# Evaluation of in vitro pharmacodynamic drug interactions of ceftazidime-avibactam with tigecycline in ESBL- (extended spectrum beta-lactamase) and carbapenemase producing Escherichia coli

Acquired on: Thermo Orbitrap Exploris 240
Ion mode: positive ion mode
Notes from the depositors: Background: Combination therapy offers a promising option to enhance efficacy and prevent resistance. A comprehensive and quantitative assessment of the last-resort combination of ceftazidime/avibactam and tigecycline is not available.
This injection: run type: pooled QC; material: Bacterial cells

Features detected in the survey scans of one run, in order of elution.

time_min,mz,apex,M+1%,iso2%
11.83,441.2087,5.5e5,-,-
11.84,135.0479,3.0e6,-,-
11.86,95.0602,6.5e5,-,-
11.86,156.0709,6.0e5,-,-
11.86,460.2509,5.9e5,24,-
11.86,156.0831,5.2e5,-,-
11.89,156.0799,2.1e6,11,19
11.89,342.0254,7.5e5,-,-
11.89,526.2977,7.3e5,-,-
11.89,156.1029,6.1e5,-,-
11.90,115.0879,6.9e5,-,-
11.90,448.1821,6.9e5,-,-
11.92,294.1670,4.3e6,15,-
11.92,156.0723,1.8e6,-,-
11.92,70.0638,8.9e5,-,-
11.92,156.0820,7.2e5,-,-
11.93,205.0817,4.2e6,9,-
11.93,157.0736,2.6e6,10,-
11.93,275.1843,2.3e6,7,-
11.93,163.0711,1.6e6,-,-
11.93,821.4248,6.5e5,46,-
11.95,254.1267,8.0e5,-,-
11.95,407.2284,5.2e5,-,-
11.97,235.1188,4.0e6,10,-
11.97,90.0548,3.2e6,-,-
11.97,175.1439,3.1e6,13,-
11.97,178.0585,5.3e5,-,-
11.98,411.2165,4.6e6,41,-
11.98,150.0581,2.6e6,-,-
11.98,276.1937,7.7e5,11,-
12.00,375.2346,1.0e6,-,-
12.00,414.2707,8.8e5,20,-
12.01,469.2763,1.2e6,21,-
12.01,331.2335,9.9e5,-,-
12.01,498.3030,8.8e5,25,-
12.01,204.0976,5.7e5,-,-
12.03,84.0806,1.1e6,-,-
12.04,491.3545,5.8e6,24,5
12.04,247.1784,4.0e6,8,-
12.04,129.1020,1.6e6,-,-
12.04,61.5456,7.8e5,-,-
12.06,362.1554,4.9e6,14,-
12.06,84.0790,9.9e5,-,-
12.06,84.0803,6.6e5,-,-
12.06,511.3343,5.4e5,-,-
12.06,228.1704,5.3e5,-,-
12.07,72.0806,2.2e6,-,-
12.07,643.3397,2.0e6,23,8
12.07,246.1279,7.7e5,-,-
12.07,147.1126,6.6e5,-,-
12.09,423.2234,1.1e6,26,-
12.11,299.0998,5.8e6,12,-
12.11,341.2179,2.0e6,19,-
12.11,259.0922,1.8e6,13,-
12.12,479.2244,8.3e5,27,-
12.14,118.0861,3.3e6,-,-
12.14,187.0711,8.4e5,-,-
12.15,226.0820,4.0e6,9,-
12.15,446.2604,1.2e6,23,-
12.15,136.5892,8.1e5,-,-
12.15,182.0922,7.5e5,12,-
12.17,303.2023,5.7e6,14,-
12.18,136.5893,9.7e5,-,-
12.18,314.1820,6.4e5,29,-
12.20,90.0548,3.3e6,-,-
12.20,586.3184,6.4e5,24,-
12.21,120.0653,2.1e6,-,-
12.21,558.2512,9.2e5,27,-
12.21,528.2882,6.4e5,20,-
12.21,424.1823,5.8e5,-,-
12.23,317.2179,4.3e6,17,-
12.23,328.1850,9.8e5,27,-
12.23,449.1872,8.9e5,14,-
12.23,497.2587,7.5e5,59,-
12.23,333.1917,6.0e5,-,-
12.23,278.6634,5.6e5,-,-
12.24,373.1713,1.2e6,26,-
12.26,436.2077,2.7e6,38,-
12.29,70.0651,2.4e6,-,-
12.29,257.0744,6.6e5,-,-
12.29,296.1685,6.0e5,-,-
12.31,547.3667,4.6e6,19,-
12.31,400.2299,4.0e6,20,-
12.31,217.0817,2.0e6,10,-
12.31,68.5472,9.6e5,-,-
12.31,175.1188,7.2e5,-,-
12.31,234.1083,6.7e5,-,-
12.32,72.0794,1.3e6,-,-
12.32,361.2190,6.0e5,-,-
12.34,274.1947,3.6e6,10,55
12.34,274.2484,1.0e6,14,-
12.35,86.0963,3.4e6,-,-
12.35,695.3403,2.1e6,33,-
12.35,404.2024,7.2e5,25,-
12.37,193.0817,1.7e6,-,-
12.37,170.0922,7.6e5,-,-
12.38,407.2285,4.9e6,23,-
12.38,421.1860,1.1e6,-,-
12.38,561.7798,1.1e6,-,-
12.38,310.1869,6.2e5,-,-
